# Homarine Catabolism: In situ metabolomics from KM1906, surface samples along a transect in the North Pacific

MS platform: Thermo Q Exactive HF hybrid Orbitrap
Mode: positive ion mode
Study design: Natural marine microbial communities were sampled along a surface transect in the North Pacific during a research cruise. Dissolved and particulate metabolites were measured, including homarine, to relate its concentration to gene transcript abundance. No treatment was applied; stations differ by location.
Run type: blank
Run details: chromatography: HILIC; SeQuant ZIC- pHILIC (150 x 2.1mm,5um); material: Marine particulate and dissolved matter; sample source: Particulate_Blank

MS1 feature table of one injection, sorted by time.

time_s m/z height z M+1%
5 170.027 1.1e5 - -
5 108.045 9.2e4 - -
5 109.101 7.0e4 - -
5 111.117 6.7e4 - -
5 125.096 5.3e4 - -
5 97.065 1.8e5 - -
5 113.060 1.3e5 - -
5 103.051 1.2e5 - -
5 71.050 1.1e5 - -
5 89.072 1.1e5 - -
7 219.047 1.6e5 - -
7 177.055 1.4e5 - -
7 320.109 1.2e5 - -
7 226.053 1.0e5 - -
7 91.042 1.0e5 - -
7 227.372 7.7e4 - -
7 95.019 1.7e5 - -
7 111.039 8.6e4 - -
7 112.062 8.0e4 - -
7 111.056 6.8e4 - -
7 116.071 6.1e4 - -
7 158.095 6.0e4 - -
7 79.022 5.9e4 - -
7 110.060 4.7e4 - -
7 83.086 4.4e4 - -
7 179.064 4.2e4 - -
8 96.045 7.2e4 - -
8 117.114 5.5e4 - -
8 130.065 5.3e4 - -
8 229.073 4.5e4 - -
8 68.050 4.3e4 - -
8 115.964 3.8e4 - -
9 410.162 1.4e5 - -
9 257.153 8.4e4 - -
9 423.157 7.5e4 - -
9 141.113 6.9e4 - -
9 312.229 6.7e4 - -
9 149.014 5.7e4 - -
9 398.170 5.0e4 - -
9 358.234 4.8e4 - -
